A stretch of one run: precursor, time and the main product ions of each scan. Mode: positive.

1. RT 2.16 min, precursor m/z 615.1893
(210.0903, 6); (225.1134, 6); (253.0459, 6); (255.9718, 6); (301.0481, 9); (301.0717, 13); (337.1035, 100); (338.1094, 18); (370.9907, 6); (373.9429, 6); (409.0595, 9); (527.0768, 7); (595.0319, 6); (611.2830, 6)

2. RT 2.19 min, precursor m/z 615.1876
(223.0437, 5); (285.0211, 4); (301.0246, 5); (301.0748, 14); (302.0768, 6); (318.6654, 5); (337.1050, 100); (338.0724, 6); (338.1100, 22); (339.1136, 9); (407.0578, 13); (410.1417, 4); (427.4510, 5); (465.5515, 5)

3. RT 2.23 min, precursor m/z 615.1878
(301.0725, 11); (337.1042, 100); (338.1084, 15); (339.1166, 3); (344.1635, 3)

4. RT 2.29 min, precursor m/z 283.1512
(87.0433, 6); (91.0505, 5); (111.1188, 4); (151.0459, 6); (159.1122, 4); (163.0745, 6); (183.1160, 5); (216.0285, 5); (264.1611, 6); (265.1448, 8); (276.0500, 4); (281.1320, 9); (281.2162, 4); (283.1509, 100)

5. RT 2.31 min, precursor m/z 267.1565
(105.0380, 13); (130.9809, 8); (178.9999, 11); (183.0512, 10); (190.0503, 9); (203.0709, 8); (204.0754, 10); (234.0612, 9); (246.0862, 9); (249.0408, 18); (249.1145, 11); (250.1185, 12); (254.0748, 11); (267.1539, 100)

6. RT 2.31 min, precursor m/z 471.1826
(81.0041, 8); (99.0427, 8); (174.0934, 10); (202.0581, 12); (227.0625, 10); (234.0905, 22); (254.9944, 8); (261.1182, 8); (310.0680, 8); (366.2093, 9); (370.0204, 8); (402.4281, 10); (469.3243, 9); (471.1859, 100)

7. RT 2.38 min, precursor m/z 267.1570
(101.0987, 10); (107.0845, 9); (127.0352, 8); (140.9270, 10); (149.0829, 8); (168.0754, 10); (197.0139, 14); (198.0878, 9); (205.0776, 9); (209.1126, 15); (227.0609, 12); (251.1779, 10); (265.1377, 8); (267.1535, 100)

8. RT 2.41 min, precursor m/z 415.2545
(89.0580, 52); (133.0847, 90); (134.0895, 17); (149.0566, 40); (159.0660, 19); (177.1111, 91); (205.0180, 18); (216.1211, 77); (242.1386, 23); (266.1467, 23); (327.2043, 20); (413.1645, 29); (413.2128, 22); (415.2489, 100)

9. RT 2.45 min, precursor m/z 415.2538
(89.0576, 100); (131.0722, 10); (133.0851, 89); (161.0694, 10); (177.1099, 40); (195.0065, 9); (196.9520, 9); (225.9684, 14); (231.0334, 10); (241.0532, 12); (257.1099, 11); (294.0898, 11); (413.2270, 12); (415.2487, 69)

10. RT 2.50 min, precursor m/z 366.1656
(84.0785, 11); (149.0596, 11); (150.0641, 13); (161.0692, 9); (167.0684, 9); (196.9407, 10); (234.1229, 100); (235.1224, 13); (263.0956, 9); (274.1913, 11); (278.0414, 11); (281.0298, 10); (293.1263, 10); (327.0930, 10)

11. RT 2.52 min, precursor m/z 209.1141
(74.9543, 9); (81.0695, 10); (90.9123, 7); (95.0825, 8); (99.0395, 8); (105.0305, 8); (123.1102, 7); (149.0570, 11); (164.1070, 7); (179.0595, 8); (189.0887, 7); (202.9636, 6); (207.0550, 6); (209.1147, 100)

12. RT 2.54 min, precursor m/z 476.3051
(89.0578, 18); (133.0849, 55); (166.0509, 8); (177.1094, 21); (212.0870, 8); (249.1109, 11); (265.1422, 13); (267.1548, 21); (334.2870, 6); (383.1783, 7); (393.2107, 6); (459.2773, 100); (460.2792, 32); (461.2742, 6)

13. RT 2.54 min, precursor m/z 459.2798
(89.0579, 100); (90.0595, 15); (133.0846, 83); (134.0928, 13); (151.0370, 12); (177.1085, 42); (183.0296, 12); (221.1362, 19); (226.1451, 12); (233.0774, 13); (283.1246, 12); (346.1404, 14); (371.2191, 15); (459.2854, 74)

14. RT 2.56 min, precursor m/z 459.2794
(89.0581, 69); (120.0816, 13); (125.0972, 11); (133.0837, 100); (134.0898, 20); (177.1135, 89); (221.1419, 39); (241.0989, 12); (262.0618, 12); (265.1685, 13); (324.0464, 11); (336.1010, 11); (457.2304, 13); (459.2736, 55)

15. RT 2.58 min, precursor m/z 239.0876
(117.0659, 6); (117.0896, 7); (123.0780, 9); (135.0863, 7); (159.0781, 6); (163.0704, 10); (179.1041, 7); (188.9267, 7); (197.0586, 6); (213.0177, 8); (220.1023, 7); (221.0214, 7); (233.0841, 6); (239.0890, 100)

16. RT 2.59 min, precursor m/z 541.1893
(234.0844, 7); (277.1597, 7); (285.0158, 10); (337.1063, 56); (338.1061, 10); (339.1104, 7); (341.9366, 10); (407.1494, 7); (480.1884, 8); (481.0649, 8); (498.4886, 18); (519.0173, 7); (539.1812, 8); (541.1857, 100)

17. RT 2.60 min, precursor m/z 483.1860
(175.0756, 11); (181.0505, 23); (181.0897, 12); (184.0664, 11); (205.0852, 19); (207.1008, 27); (221.0791, 10); (233.1161, 12); (235.0963, 12); (271.0998, 10); (282.1295, 10); (339.3567, 12); (481.2594, 100); (483.1871, 11)

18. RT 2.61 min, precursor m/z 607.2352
(247.0939, 14); (256.0527, 16); (267.1535, 11); (281.1155, 12); (291.1226, 23); (337.1275, 15); (347.1607, 12); (365.1368, 100); (366.1431, 19); (367.2099, 12); (445.1872, 23); (605.1592, 11); (605.2204, 21); (607.2413, 69)

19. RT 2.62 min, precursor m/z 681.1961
(153.0602, 5); (223.0994, 4); (293.0557, 6); (337.0537, 5); (337.1028, 69); (338.0652, 5); (338.1096, 23); (339.1831, 5); (362.0273, 5); (365.1374, 100); (366.1389, 30); (367.1421, 5); (367.1773, 4); (681.1993, 22)

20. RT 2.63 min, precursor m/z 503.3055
(87.0402, 12); (89.0582, 100); (133.0857, 41); (147.0233, 9); (177.0835, 9); (177.1114, 63); (181.0484, 18); (203.1144, 17); (337.1037, 16); (344.1484, 12); (423.0055, 9); (486.1695, 9); (501.2492, 15); (503.3084, 64)

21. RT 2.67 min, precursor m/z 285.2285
(85.0284, 5); (95.0512, 6); (96.0771, 6); (97.0625, 6); (112.0849, 100); (113.0882, 9); (155.1093, 5); (156.0068, 19); (181.0684, 6); (201.1498, 5); (249.1674, 7); (255.1579, 6); (283.2090, 9); (285.2291, 29)

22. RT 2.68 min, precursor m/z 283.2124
(112.0858, 90); (113.0894, 3); (155.1308, 2); (156.0080, 2); (167.0661, 2); (186.0681, 2); (212.1352, 2); (251.1291, 3); (265.1427, 3); (274.1947, 2); (283.2109, 100)

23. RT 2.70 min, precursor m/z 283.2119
(108.0421, 2); (112.0606, 4); (112.0857, 77); (123.0382, 9); (165.0868, 3); (195.1006, 2); (207.1022, 3); (215.0284, 4); (220.1033, 3); (223.1673, 2); (239.1505, 3); (251.1240, 15); (257.3197, 3); (283.2108, 100)

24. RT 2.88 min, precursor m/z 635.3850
(87.0412, 12); (89.0578, 30); (133.0853, 55); (134.0835, 9); (175.0971, 11); (177.1104, 30); (178.1139, 10); (208.1052, 8); (221.1389, 21); (291.1182, 10); (325.1918, 9); (387.1086, 10); (633.2117, 8); (635.3883, 100)

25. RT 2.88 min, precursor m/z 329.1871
(89.0565, 21); (123.0820, 13); (133.0848, 15); (137.0502, 19); (144.0754, 13); (149.0573, 100); (155.1944, 12); (166.0862, 14); (205.0711, 11); (237.1253, 12); (283.2263, 13); (295.0894, 17); (327.1574, 11); (327.2150, 16)

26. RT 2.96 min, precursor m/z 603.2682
(209.0482, 5); (227.0589, 14); (245.0696, 26); (246.0760, 4); (263.0797, 32); (264.0783, 3); (281.0935, 2); (415.1638, 100); (416.1660, 20); (417.1673, 2); (433.1716, 4)

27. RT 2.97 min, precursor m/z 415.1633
(153.0192, 11); (163.0374, 8); (165.0519, 8); (171.0311, 8); (209.0487, 15); (221.0999, 5); (227.0603, 32); (245.0676, 64); (246.0735, 9); (263.0798, 100); (264.0800, 7); (281.0875, 6); (282.0953, 5); (415.1617, 80)

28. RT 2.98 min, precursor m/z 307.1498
(109.0645, 4); (147.0046, 4); (154.1204, 6); (166.0842, 6); (179.0866, 4); (204.9983, 5); (215.0995, 4); (223.1063, 4); (263.0840, 6); (271.1049, 5); (291.1607, 11); (297.2345, 4); (305.1465, 16); (307.1529, 100)

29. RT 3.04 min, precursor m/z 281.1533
(107.0479, 100); (121.0642, 14); (133.0625, 57); (145.0644, 15); (145.0972, 12); (147.0813, 37); (158.9990, 12); (161.0931, 30); (177.0157, 12); (187.1109, 56); (259.0949, 16); (268.0938, 98); (269.1019, 19); (281.1498, 67)

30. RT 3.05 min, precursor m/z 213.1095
(98.9694, 4); (106.0322, 4); (110.9951, 4); (121.1018, 4); (124.0715, 4); (126.0430, 5); (144.0408, 5); (149.9397, 4); (150.0623, 6); (153.0965, 4); (166.1150, 17); (166.9919, 6); (201.0608, 6); (213.1095, 100)

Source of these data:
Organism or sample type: Homo sapiens
Mass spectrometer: maXis
Material: feces
Study: Danone fermentation study
Accession: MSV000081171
